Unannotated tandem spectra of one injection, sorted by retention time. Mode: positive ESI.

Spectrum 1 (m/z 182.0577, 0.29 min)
strong (>30%): 182.058
medium (5-30%): 159.013 113.964 159.969 131.975 155.975 130.982 116.966 72.937
weak (<5%): 90.948 141.958 177.956 110.058 144.998 123.041 140.951 156.998 132.959 102.948 176.980 125.961 148.977

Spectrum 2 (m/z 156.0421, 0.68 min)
strong (>30%): 156.042 113.964 72.937 131.974 90.948
medium (5-30%): 115.964 74.097 130.063 114.965 108.958 133.974 132.976

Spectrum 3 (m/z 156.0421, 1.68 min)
strong (>30%): 156.042 113.964 72.937 131.974 90.948
medium (5-30%): 74.097 130.063 115.964 132.976
weak (<5%): 108.958 114.965 73.938

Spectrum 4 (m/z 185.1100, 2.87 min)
strong (>30%): 84.960
medium (5-30%): 162.008 102.970 120.981 143.997

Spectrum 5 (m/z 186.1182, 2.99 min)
strong (>30%): 186.118 84.960
medium (5-30%): 88.021 102.970 162.008 163.003 103.937 79.022 86.897 72.105 151.106 65.969 69.075

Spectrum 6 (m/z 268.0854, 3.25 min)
strong (>30%): 245.069 263.080 227.059
medium (5-30%): 171.033 209.048

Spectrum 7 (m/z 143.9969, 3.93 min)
strong (>30%): 122.019 84.960
medium (5-30%): 88.023 79.018 102.970 120.024 120.981 97.008 121.966

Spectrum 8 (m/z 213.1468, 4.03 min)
strong (>30%): 213.145 149.940
medium (5-30%): 88.076 141.001 158.026 145.043 84.960 75.034
weak (<5%): 63.072

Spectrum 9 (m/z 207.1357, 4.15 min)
strong (>30%): 84.960 143.997
medium (5-30%): 102.970 120.981 207.135 125.986 162.007

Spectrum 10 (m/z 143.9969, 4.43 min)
strong (>30%): 122.019 84.960 88.023 79.018
medium (5-30%): 102.970 120.981 120.024 121.966 97.008 56.965
weak (<5%): 70.013

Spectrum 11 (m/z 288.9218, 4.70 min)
strong (>30%): 90.977
medium (5-30%): 220.934 242.907 84.959 213.225

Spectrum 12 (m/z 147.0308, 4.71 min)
strong (>30%): 124.015
medium (5-30%): 123.964 142.026 122.019

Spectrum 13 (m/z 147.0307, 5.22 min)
strong (>30%): 124.015 123.964
medium (5-30%): 142.026 122.019 64.928 97.008 105.954

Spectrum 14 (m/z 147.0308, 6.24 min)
strong (>30%): 124.015 123.964
medium (5-30%): 142.025 64.928 122.019
weak (<5%): 105.954 97.007

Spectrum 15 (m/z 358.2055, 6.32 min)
strong (>30%): 335.189
medium (5-30%): 317.177 353.200 336.193

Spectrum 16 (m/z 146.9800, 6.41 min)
strong (>30%): 124.015 123.964
medium (5-30%): 64.928 142.026 97.007
weak (<5%): 122.020 102.989

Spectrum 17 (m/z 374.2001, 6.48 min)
strong (>30%): 351.184 333.174
medium (5-30%): 369.196 127.922
weak (<5%): 197.869 211.223 230.198

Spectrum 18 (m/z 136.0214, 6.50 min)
strong (>30%): 136.021
medium (5-30%): 107.085 91.054 79.054
weak (<5%): 107.049 67.055 81.070 93.070 95.086 94.899

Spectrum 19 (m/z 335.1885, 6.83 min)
strong (>30%): 335.189 253.112 323.190
medium (5-30%): 269.106 277.107 184.068 56.965 222.018

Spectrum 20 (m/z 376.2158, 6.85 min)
strong (>30%): 353.200 335.189
medium (5-30%): 231.090 354.204 371.211 213.080
weak (<5%): 240.100 150.880 182.161 136.062

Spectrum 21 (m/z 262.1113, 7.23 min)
strong (>30%): 239.096 257.106
medium (5-30%): 58.066 56.965 84.959 256.882 240.101
weak (<5%): 118.139 136.118 57.070 96.915 105.032

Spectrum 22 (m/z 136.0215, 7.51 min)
strong (>30%): 136.022
medium (5-30%): 94.900
weak (<5%): 109.076 95.061 107.085 70.942 91.054 76.928 88.103

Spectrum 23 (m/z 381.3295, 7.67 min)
strong (>30%): 381.330
medium (5-30%): 129.048 145.043 143.905 320.242
weak (<5%): 296.334 82.946 60.001 97.939 82.007

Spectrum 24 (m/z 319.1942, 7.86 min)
strong (>30%): 319.195
medium (5-30%): 56.965
weak (<5%): 189.804 161.916 183.032 74.012 51.001

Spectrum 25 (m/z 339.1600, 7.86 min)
strong (>30%): 191.001 339.165 176.985 205.017 227.037
medium (5-30%): 187.007 172.991 201.022 159.012 337.147 189.006 241.052 144.996 169.032 187.042 203.001 197.063 171.011 231.033 142.980 183.048 188.986

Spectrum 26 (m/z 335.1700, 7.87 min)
strong (>30%): 335.167 333.151
medium (5-30%): 331.136 255.067 90.948 72.937 283.115
weak (<5%): 55.935 329.120 237.058 128.963 281.098 70.958 215.052 241.051 108.958 88.969 285.128 243.068 81.070

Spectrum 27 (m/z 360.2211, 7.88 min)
strong (>30%): 337.205 319.194
medium (5-30%): 338.208 320.197

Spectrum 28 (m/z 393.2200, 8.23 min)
strong (>30%): 329.177 347.187
medium (5-30%): 327.162 309.151 311.166 307.136 256.272 106.111

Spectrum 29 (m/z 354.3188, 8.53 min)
strong (>30%): 95.016 93.037 79.021 131.089 117.073
medium (5-30%): 313.291 331.303 71.086 308.899 75.026 318.252 77.006 116.909 51.919 80.076 65.001 50.904

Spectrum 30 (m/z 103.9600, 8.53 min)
strong (>30%): 62.929
medium (5-30%): 58.066

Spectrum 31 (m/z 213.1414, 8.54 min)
strong (>30%): 149.941
medium (5-30%): 131.930 213.142 167.951 90.903 145.043 148.944 172.957
weak (<5%): 129.048

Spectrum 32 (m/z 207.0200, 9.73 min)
strong (>30%): 115.964 133.975
medium (5-30%): 184.002 165.991
weak (<5%): 116.972

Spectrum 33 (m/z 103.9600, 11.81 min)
strong (>30%): 62.929

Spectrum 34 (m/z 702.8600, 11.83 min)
strong (>30%): 226.952 158.964 90.977
medium (5-30%): 362.926
weak (<5%): 425.661 124.027

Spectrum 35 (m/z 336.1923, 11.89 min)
strong (>30%): 336.193
medium (5-30%): 213.113 218.868 124.087
weak (<5%): 254.140 80.948 308.899 197.995 198.921 96.040 56.064

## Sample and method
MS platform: Q Exactive
Preparation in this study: Bile acid standards analysed by reverse-phase C18 UHPLC on a Thermo Q Exactive in positive electrospray mode with MS/MS; sulfadimethoxine internal standard.
Run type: standard
Method: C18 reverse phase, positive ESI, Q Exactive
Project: ONR Primary Bile acids
Keywords: GNPS, Metabolomics, Bile acids
MassIVE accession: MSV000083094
